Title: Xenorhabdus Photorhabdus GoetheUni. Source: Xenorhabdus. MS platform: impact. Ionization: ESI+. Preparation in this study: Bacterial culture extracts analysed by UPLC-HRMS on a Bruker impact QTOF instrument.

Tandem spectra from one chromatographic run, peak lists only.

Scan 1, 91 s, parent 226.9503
#m/z|Int.
108.9866|11
109.1000|4
137.1043|6
158.9642|100
166.0891|5
171.0625|6
182.0940|5
225.2278|8

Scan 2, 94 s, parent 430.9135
#m/z|Int.
133.9657|28
136.0595|26
146.9793|24
149.0213|100
162.9724|24
261.1267|40
296.1443|29
306.0864|30
334.0788|28
340.0529|28

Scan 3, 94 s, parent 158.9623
#m/z|Int.
98.9830|13
103.0528|13
105.0415|12
110.0711|17
115.0523|21
117.0556|27
117.0695|28
130.0630|100
143.0725|50
144.0789|95

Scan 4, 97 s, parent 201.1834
#m/z|Int.
95.9709|11
97.9667|100
100.9677|7
105.0650|6
113.9618|12
114.9693|5
118.0634|6
118.9410|8
128.9360|6
141.9562|8

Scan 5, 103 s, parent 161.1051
#m/z|Int.
103.0525|6
115.0526|37
117.0562|25
117.0672|25
127.0535|5
130.0628|6
143.0719|40
144.0795|100
145.0823|11
155.0591|9

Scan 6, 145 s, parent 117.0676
#m/z|Int.
115.0526|100

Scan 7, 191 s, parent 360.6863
#m/z|Int.
110.0691|100
116.0689|50
129.1005|43
156.0751|12
166.0604|8
226.1183|10
244.1315|7
251.1516|6
289.1573|18
303.1553|7

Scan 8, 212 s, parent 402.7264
#m/z|Int.
129.1012|49
147.0759|43
157.1323|70
185.1281|33
240.0957|23
244.1294|100
245.1304|22
299.2079|19
385.2554|22
402.7256|46

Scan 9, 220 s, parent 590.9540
#m/z|Int.
110.0683|53
129.1007|56
144.0812|53
155.0798|66
173.1283|57
187.1078|56
217.1146|80
242.1498|52
314.1727|100
328.1617|51

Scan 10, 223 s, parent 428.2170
#m/z|Int.
217.1178|33
269.1067|10
296.1603|11
314.1717|25
328.6909|13
356.1808|16
380.1721|53
380.6733|22
422.2138|100
422.8816|33

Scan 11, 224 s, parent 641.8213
#m/z|Int.
118.0850|32
217.1210|24
244.1306|16
314.1714|93
315.1753|24
380.1695|19
380.6731|12
397.1610|12
485.2380|13
641.8213|100

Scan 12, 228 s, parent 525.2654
#m/z|Int.
183.1489|10
211.1437|10
217.1182|39
244.1288|11
314.1708|100
315.1740|18

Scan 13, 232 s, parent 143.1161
#m/z|Int.
115.0525|100
116.0502|21
116.0602|15
117.0552|66
117.0667|38
118.0569|12
119.0476|15
127.0474|14
128.0491|32
129.0448|12

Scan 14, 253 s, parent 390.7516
#m/z|Int.
110.0701|11
129.1015|13
147.0754|27
211.1439|10
227.1023|10
244.1289|100
245.1316|13
331.6724|10
341.2551|12
381.2062|12

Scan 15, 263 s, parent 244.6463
#m/z|Int.
98.0581|13
120.0793|100
121.0825|9
131.0478|6
148.0744|7
153.0650|7
154.0727|97
155.0753|7
172.1117|15
217.1334|25

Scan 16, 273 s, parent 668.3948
#m/z|Int.
126.0529|15
183.1494|54
211.1439|71
248.1245|25
308.1968|23
314.1720|22
458.2606|26
555.3135|91
556.3165|30
668.3991|100

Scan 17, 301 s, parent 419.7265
#m/z|Int.
155.0804|13
183.1490|10
213.0868|11
217.1336|11
230.1133|100
231.1163|9
245.1283|10
337.2231|27
365.2179|25
399.2023|10

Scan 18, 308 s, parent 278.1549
#m/z|Int.
103.0521|7
120.0794|100
121.0824|7
135.1052|10
166.0862|14
169.1338|7
171.1492|37
197.1291|9
199.1437|31
263.1392|10

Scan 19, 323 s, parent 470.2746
#m/z|Int.
116.0689|9
155.0809|7
229.1544|100
230.1577|12
342.2034|13
404.7261|21
405.2288|10
437.2866|7
455.2970|21
470.2740|48

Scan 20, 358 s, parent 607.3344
#m/z|Int.
116.0692|12
136.0739|8
213.1590|10
230.1134|100
231.1164|12
326.2087|7
337.2226|8
365.2191|8
492.7978|8
594.3256|8

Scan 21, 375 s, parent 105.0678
#m/z|Int.
95.0433|7
103.0530|100
105.0693|74

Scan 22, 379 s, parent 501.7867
#m/z|Int.
136.0741|31
163.0714|26
185.1644|29
213.1598|34
217.1347|22
229.1544|100
245.1283|18
286.1760|19
383.2275|54
399.2025|16

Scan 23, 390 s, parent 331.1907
#m/z|Int.
132.1011|5
144.0797|100
145.0819|9
156.1002|6
188.1183|13
331.1913|11

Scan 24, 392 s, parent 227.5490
#m/z|Int.
95.0578|33
99.0117|23
100.0191|17
114.0360|24
120.0438|61
165.0499|20
173.0716|25
178.0323|51
190.0314|100
191.0339|19

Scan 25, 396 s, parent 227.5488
#m/z|Int.
95.0585|25
101.0036|19
114.0357|33
120.0427|34
165.0500|12
173.0711|11
178.0323|21
183.0584|24
190.0322|100
191.0363|14

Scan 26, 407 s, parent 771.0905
#m/z|Int.
245.1139|22
344.1815|21
522.7969|100
523.3002|50
523.8000|17
577.3022|41
577.8082|30
633.8423|55
634.3469|44
771.0943|43

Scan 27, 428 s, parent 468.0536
#m/z|Int.
95.0585|5
135.0906|20
190.0320|31
191.0379|6
199.0361|14
224.0197|13
227.0306|91
228.0347|11
229.0276|7
468.0536|100

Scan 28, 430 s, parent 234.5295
#m/z|Int.
95.0585|67
97.0742|9
104.9810|44
113.0680|10
120.0426|37
135.0907|11
150.0346|10
178.0322|100
190.0323|71
224.0175|16

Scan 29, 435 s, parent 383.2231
#m/z|Int.
97.0743|33
144.0795|100
145.0822|14
240.1491|38
241.1535|6
383.2233|59

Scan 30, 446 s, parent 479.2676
#m/z|Int.
105.0681|26
122.0949|28
240.1380|100
241.1411|14
